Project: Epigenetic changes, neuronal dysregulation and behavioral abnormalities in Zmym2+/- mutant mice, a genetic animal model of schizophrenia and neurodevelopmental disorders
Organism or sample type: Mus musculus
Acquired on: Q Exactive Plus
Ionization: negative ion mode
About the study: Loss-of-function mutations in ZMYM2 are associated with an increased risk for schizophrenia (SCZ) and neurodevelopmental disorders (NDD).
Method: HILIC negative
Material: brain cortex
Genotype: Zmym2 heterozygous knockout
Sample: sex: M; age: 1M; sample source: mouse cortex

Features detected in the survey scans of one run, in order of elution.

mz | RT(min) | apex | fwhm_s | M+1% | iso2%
77.970 | 6.55 | 1.2e5 | 10 | - | -
270.935 | 6.55 | 1.1e5 | 12 | - | -
130.046 | 6.55 | 5.9e5 | 2 | - | -
114.999 | 6.55 | 1.1e5 | 3 | - | -
177.048 | 6.56 | 3.4e5 | 6 | - | -
116.024 | 6.57 | 2.6e5 | 6 | - | -
72.017 | 6.57 | 2.0e5 | 5 | - | -
389.043 | 6.57 | 1.2e5 | 2 | - | -
175.038 | 6.58 | 1.3e6 | 6 | - | -
70.030 | 6.58 | 1.3e6 | 7 | - | -
371.072 | 6.58 | 1.2e6 | 6 | - | -
72.009 | 6.58 | 4.3e5 | 6 | - | -
86.025 | 6.58 | 1.4e5 | 3 | - | -
96.009 | 6.58 | 1.3e5 | 5 | - | -
387.046 | 6.59 | 1.3e6 | 5 | - | -
174.262 | 6.59 | 1.1e6 | 6 | - | -
131.048 | 6.59 | 3.4e5 | 7 | - | -
211.997 | 6.59 | 5.4e5 | 7 | - | -
425.001 | 6.59 | 4.9e5 | 3 | - | -
174.266 | 6.59 | 4.4e5 | 6 | - | -
409.027 | 6.59 | 2.6e5 | 5 | - | -
600.049 | 6.59 | 1.3e5 | 3 | - | -
162.049 | 6.59 | 1.5e5 | 6 | - | -
173.484 | 6.60 | 2.0e5 | 6 | - | -
388.049 | 6.60 | 2.0e5 | 5 | - | -
462.957 | 6.60 | 1.8e5 | 6 | - | -
132.058 | 6.60 | 1.5e5 | 6 | - | -
73.121 | 6.60 | 1.4e5 | 8 | - | -
201.026 | 6.60 | 1.3e5 | 11 | - | -
174.819 | 6.60 | 1.2e5 | 7 | - | -
196.023 | 6.60 | 5.6e5 | 7 | - | -
89.037 | 6.60 | 2.4e5 | 6 | - | -
372.075 | 6.60 | 1.9e5 | 6 | - | -
145.051 | 6.60 | 1.9e5 | 6 | - | -
129.019 | 6.61 | 1.1e6 | 1 | - | -
99.045 | 6.61 | 5.3e5 | 6 | - | -
446.983 | 6.61 | 1.6e5 | 7 | - | -
94.981 | 6.61 | 1.0e6 | 6 | - | -
294.000 | 6.61 | 2.7e5 | 6 | - | -
309.974 | 6.62 | 4.0e5 | 5 | - | -
130.087 | 6.62 | 2.3e5 | 10 | - | -
73.030 | 6.62 | 4.2e5 | 29 | - | -
76.970 | 6.62 | 1.2e6 | 7 | - | -
613.143 | 6.62 | 1.8e5 | 5 | - | -
90.986 | 6.62 | 1.1e5 | 1 | - | -
183.024 | 6.63 | 1.6e5 | 50 | - | -
75.009 | 6.63 | 1.2e5 | 2 | - | -
156.991 | 6.64 | 1.3e6 | 2 | - | -
87.045 | 6.64 | 3.3e5 | 5 | - | -
99.009 | 6.64 | 3.1e5 | 1 | - | -
186.041 | 6.64 | 2.3e5 | 3 | - | -
142.051 | 6.64 | 1.6e5 | 3 | - | -
511.329 | 6.64 | 1.5e5 | 80 | - | -
116.035 | 6.64 | 1.2e5 | 5 | - | -
123.992 | 6.64 | 3.4e5 | 4 | - | -
131.035 | 6.65 | 4.9e5 | 3 | 8 | -
390.255 | 6.65 | 1.3e5 | 79 | 19 | -
136.937 | 6.65 | 1.1e5 | 2 | - | -
135.030 | 6.65 | 1.3e6 | 2 | - | -
103.040 | 6.65 | 1.2e6 | 3 | 5 | -
85.030 | 6.65 | 9.5e5 | 4 | 5 | -
101.024 | 6.65 | 8.7e5 | 4 | - | -
99.009 | 6.65 | 4.8e5 | 1 | - | -
124.999 | 6.65 | 2.8e5 | 11 | - | -
105.019 | 6.65 | 2.2e5 | 6 | - | -
94.981 | 6.66 | 1.2e6 | 6 | - | -
98.972 | 6.66 | 1.4e5 | 10 | - | -
434.300 | 6.66 | 1.2e5 | 10 | - | -
177.040 | 6.67 | 2.1e5 | 5 | - | -
130.087 | 6.67 | 2.0e5 | 14 | - | -
78.966 | 6.67 | 1.1e5 | 14 | - | -
173.009 | 6.67 | 1.1e6 | 5 | - | -
99.009 | 6.67 | 5.8e5 | 1 | - | -
122.976 | 6.67 | 3.7e5 | 3 | - | -
142.999 | 6.67 | 3.6e5 | 5 | - | -
75.009 | 6.67 | 1.7e5 | 2 | - | -
133.009 | 6.67 | 1.1e5 | 1 | - | -
132.866 | 6.69 | 1.2e5 | 2 | - | -
78.959 | 6.70 | 6.5e5 | 5 | - | -
75.009 | 6.70 | 2.8e5 | 2 | - | -
210.992 | 6.71 | 1.2e5 | 6 | - | -
133.009 | 6.72 | 4.3e5 | 2 | - | -
94.981 | 6.72 | 1.0e6 | 1 | - | -
75.009 | 6.72 | 3.0e5 | 4 | - | -
172.986 | 6.73 | 5.8e5 | 6 | - | -
244.971 | 6.73 | 1.7e5 | 6 | - | -
607.078 | 6.74 | 1.1e5 | 6 | - | -
135.019 | 6.76 | 1.1e6 | 7 | 6 | -
117.008 | 6.76 | 5.5e5 | 6 | - | -
606.075 | 6.76 | 5.2e5 | 5 | - | -
119.017 | 6.77 | 1.5e5 | 74 | - | -
289.018 | 6.77 | 1.1e5 | 3 | - | -
123.992 | 6.78 | 2.6e5 | 3 | - | -
87.009 | 6.78 | 3.3e5 | 7 | - | -
170.970 | 6.78 | 2.6e5 | 4 | - | -
268.947 | 6.78 | 2.4e5 | 4 | - | -
96.977 | 6.79 | 1.3e5 | 2 | - | -
94.981 | 6.80 | 1.2e6 | 4 | - | -
141.017 | 6.82 | 1.2e6 | 17 | - | -
147.030 | 6.82 | 7.3e5 | 4 | 7 | -
